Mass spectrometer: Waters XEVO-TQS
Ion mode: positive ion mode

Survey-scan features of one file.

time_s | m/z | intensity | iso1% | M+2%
472 | 408.639 | 2.3e7 | - | -
472 | 291.823 | 2.3e7 | - | -
472 | 251.120 | 2.2e7 | - | -
472 | 265.675 | 2.2e7 | - | -
472 | 430.566 | 2.2e7 | - | -
472 | 454.005 | 2.2e7 | - | -
472 | 261.201 | 2.2e7 | - | -
472 | 250.553 | 2.1e7 | - | -
472 | 453.878 | 2.1e7 | - | -
472 | 453.815 | 2.0e7 | - | -
472 | 453.752 | 2.0e7 | - | -
472 | 250.490 | 1.9e7 | - | -
478 | 359.493 | 4.2e7 | - | -
478 | 261.831 | 2.8e7 | - | -
478 | 261.705 | 2.7e7 | - | -
478 | 262.083 | 2.4e7 | - | -
478 | 261.894 | 2.4e7 | - | -
478 | 261.579 | 2.4e7 | - | -
478 | 305.118 | 2.3e7 | - | -
478 | 333.849 | 2.2e7 | - | -
478 | 486.327 | 2.0e7 | - | -
478 | 486.201 | 2.0e7 | 41 | -
478 | 305.307 | 2.0e7 | - | -
478 | 261.453 | 1.9e7 | - | -
478 | 262.272 | 1.7e7 | - | -
478 | 361.824 | 1.4e7 | - | -
478 | 485.697 | 1.3e7 | - | -
478 | 261.390 | 1.3e7 | - | -
478 | 458.982 | 1.2e7 | - | -
478 | 244.378 | 1.0e7 | - | -
478 | 326.414 | 7.7e6 | - | -
478 | 232.722 | 5.9e6 | - | -
478 | 459.612 | 5.5e6 | - | -
480 | 304.992 | 2.6e7 | - | -
480 | 305.055 | 2.4e7 | - | -
480 | 361.761 | 1.6e7 | - | -
480 | 486.642 | 9.9e6 | - | -
480 | 486.957 | 8.2e6 | - | -
480 | 377.072 | 7.2e6 | - | -
480 | 377.135 | 6.6e6 | - | -
480 | 317.467 | 4.8e6 | - | -
482 | 303.479 | 1.9e7 | - | -
482 | 486.390 | 1.9e7 | - | -
482 | 486.075 | 1.8e7 | 60 | -
482 | 376.757 | 6.8e6 | - | -
482 | 376.631 | 6.2e6 | - | -
482 | 182.820 | 5.6e6 | - | -
484 | 273.929 | 2.1e7 | 25 | -
484 | 273.992 | 2.1e7 | - | -
484 | 273.803 | 2.1e7 | 47 | -
484 | 273.866 | 2.1e7 | - | -
484 | 274.181 | 2.0e7 | - | -
484 | 273.740 | 1.9e7 | - | -
484 | 273.614 | 1.8e7 | - | -
484 | 274.118 | 1.7e7 | - | -
484 | 273.677 | 1.7e7 | - | -
484 | 273.551 | 1.6e7 | - | -
484 | 273.425 | 1.6e7 | - | -
484 | 486.516 | 1.5e7 | 52 | -
484 | 274.244 | 1.3e7 | - | -
484 | 362.455 | 1.0e7 | - | -
484 | 487.272 | 8.7e6 | - | -
484 | 273.362 | 8.3e6 | - | -
484 | 318.034 | 7.9e6 | - | -
484 | 318.160 | 6.1e6 | - | -
484 | 183.009 | 5.3e6 | - | -
484 | 240.409 | 5.2e6 | - | -
486 | 485.949 | 1.9e7 | - | -
486 | 274.055 | 1.9e7 | - | -
486 | 273.488 | 1.5e7 | - | -
486 | 457.596 | 9.6e6 | - | -
486 | 487.146 | 9.4e6 | - | -
486 | 317.908 | 8.7e6 | - | -
486 | 487.209 | 8.7e6 | - | -
486 | 486.831 | 8.2e6 | - | -
486 | 487.336 | 8.2e6 | - | -
486 | 317.782 | 8.2e6 | - | -
486 | 318.097 | 7.9e6 | - | -
486 | 317.719 | 7.7e6 | - | -
486 | 124.790 | 5.9e6 | - | -
486 | 387.784 | 5.1e6 | - | -
486 | 268.006 | 4.6e6 | - | -
488 | 141.865 | 2.0e7 | - | -
488 | 142.054 | 2.0e7 | - | -
488 | 141.802 | 1.9e7 | - | -
488 | 141.676 | 1.9e7 | - | -
488 | 141.739 | 1.8e7 | - | -
488 | 142.117 | 1.8e7 | - | -
488 | 141.550 | 1.7e7 | - | -
488 | 141.487 | 1.6e7 | - | -
488 | 142.306 | 9.8e6 | - | -
488 | 123.908 | 9.4e6 | - | -
488 | 123.845 | 8.3e6 | - | -
488 | 317.845 | 7.7e6 | - | -
488 | 317.593 | 7.3e6 | - | -
488 | 279.348 | 5.5e6 | - | -
488 | 182.946 | 4.7e6 | - | -
488 | 226.988 | 4.6e6 | - | -
488 | 326.162 | 4.6e6 | - | -
488 | 114.205 | 4.1e6 | - | -
